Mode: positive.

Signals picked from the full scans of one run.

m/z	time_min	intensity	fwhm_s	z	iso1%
139.028	1.34	1.1e1	5	-	-
186.968	1.34	1.6e1	5	-	-
130.969	1.35	3.0e1	10	-	-
247.047	1.37	2.0e1	6	-	-
299.977	1.37	9.1e0	4	-	-
143.032	1.39	2.1e1	5	-	-
114.972	1.40	1.2e1	13	-	-
277.032	1.40	2.5e1	4	-	-
433.971	1.40	1.8e1	3	-	-
466.997	1.40	8.2e0	3	-	-
229.152	1.41	1.2e1	4	-	-
447.967	1.41	1.1e1	8	-	-
145.017	1.41	9.1e0	4	-	-
139.024	1.42	1.0e1	4	-	-
435.973	1.42	9.1e0	5	-	-
104.056	1.43	2.5e1	5	-	-
189.042	1.45	1.3e1	6	-	-
365.114	1.46	1.3e1	4	-	-
464.990	1.47	3.9e1	2	-	-
257.953	1.47	1.5e1	5	-	-
244.990	1.48	2.3e1	2	-	-
231.096	1.48	1.2e1	3	-	-
223.072	1.48	1.0e1	3	-	-
706.930	1.48	9.1e0	2	-	-
452.994	1.49	3.4e1	5	-	-
673.182	1.49	2.3e1	3	-	-
130.052	1.49	1.9e1	5	-	-
643.172	1.49	1.7e1	6	-	-
148.061	1.49	1.6e1	3	-	-
187.025	1.49	1.6e1	4	-	-
213.957	1.49	1.0e1	4	-	-
157.017	1.50	4.6e1	4	-	-
406.147	1.50	3.4e1	4	-	-
189.125	1.50	3.1e1	3	-	-
322.590	1.50	1.2e1	5	-	-
263.962	1.51	2.8e1	5	-	-
409.027	1.51	2.7e1	2	-	-
175.030	1.51	2.3e1	4	-	-
335.953	1.51	2.3e1	6	-	-
116.074	1.51	9.8e0	5	-	-
287.980	1.51	2.8e1	5	-	-
348.076	1.51	2.6e1	5	-	-
104.104	1.51	9.1e0	3	-	-
228.054	1.51	8.5e0	3	-	-
346.132	1.52	1.9e1	5	-	-
365.108	1.55	1.5e1	4	-	-
113.965	1.56	3.9e1	4	-	-
256.130	1.56	1.9e1	8	-	-
381.080	1.56	1.3e1	7	-	-
111.023	1.56	1.4e1	5	-	-
145.933	1.56	1.2e1	4	-	-
130.967	1.57	3.6e1	6	-	-
142.968	1.57	1.2e1	2	-	-
332.146	1.58	1.3e1	5	-	-
113.968	1.59	3.6e1	10	-	-
130.053	1.59	3.4e1	6	1	12
153.041	1.59	1.7e1	4	-	-
170.082	1.61	1.5e1	7	-	-
187.948	1.61	8.1e0	4	-	-
143.959	1.62	1.7e1	7	-	-
135.942	1.62	1.0e1	5	-	-
104.106	1.62	1.1e1	8	-	-
140.965	1.62	1.0e1	4	-	-
275.996	1.63	9.8e0	4	-	-
228.972	1.64	4.8e1	5	-	-
211.965	1.64	2.0e1	4	-	-
147.050	1.66	1.2e1	6	-	-
365.111	1.66	8.6e0	6	-	-
130.971	1.67	3.5e1	5	-	-
166.062	1.67	2.4e1	4	-	-
643.166	1.68	1.7e1	6	-	-
135.946	1.68	1.1e1	3	-	-
112.962	1.69	1.1e1	6	-	-
538.136	1.70	1.0e1	5	-	-
186.962	1.73	2.2e1	9	-	-
193.927	1.73	1.2e1	5	-	-
114.970	1.74	1.7e1	9	-	-
332.137	1.74	1.0e1	8	-	-
117.939	1.75	1.5e1	8	-	-
184.983	1.77	9.1e0	5	-	-
129.034	1.78	1.0e1	3	-	-
145.928	1.79	1.7e1	3	-	-
107.949	1.80	1.0e1	5	-	-
322.586	1.81	3.3e1	4	-	-
514.131	1.82	3.6e1	5	-	-
385.081	1.82	1.7e1	4	-	-
143.965	1.83	2.2e1	5	-	-
130.971	1.84	4.2e1	7	-	-
145.932	1.84	1.4e1	8	-	-
229.158	1.86	4.5e1	4	-	-
205.039	1.86	2.8e1	4	-	-
130.051	1.89	4.1e1	4	-	-
217.953	1.89	3.4e1	4	-	-
269.167	1.89	3.9e1	4	-	-
130.053	1.89	3.2e1	13	-	-
213.986	1.89	2.4e1	4	-	-
361.007	1.89	1.5e1	3	-	-
668.081	1.89	1.5e1	3	-	-
275.018	1.89	1.5e1	2	-	-
486.110	1.89	1.4e1	2	-	-
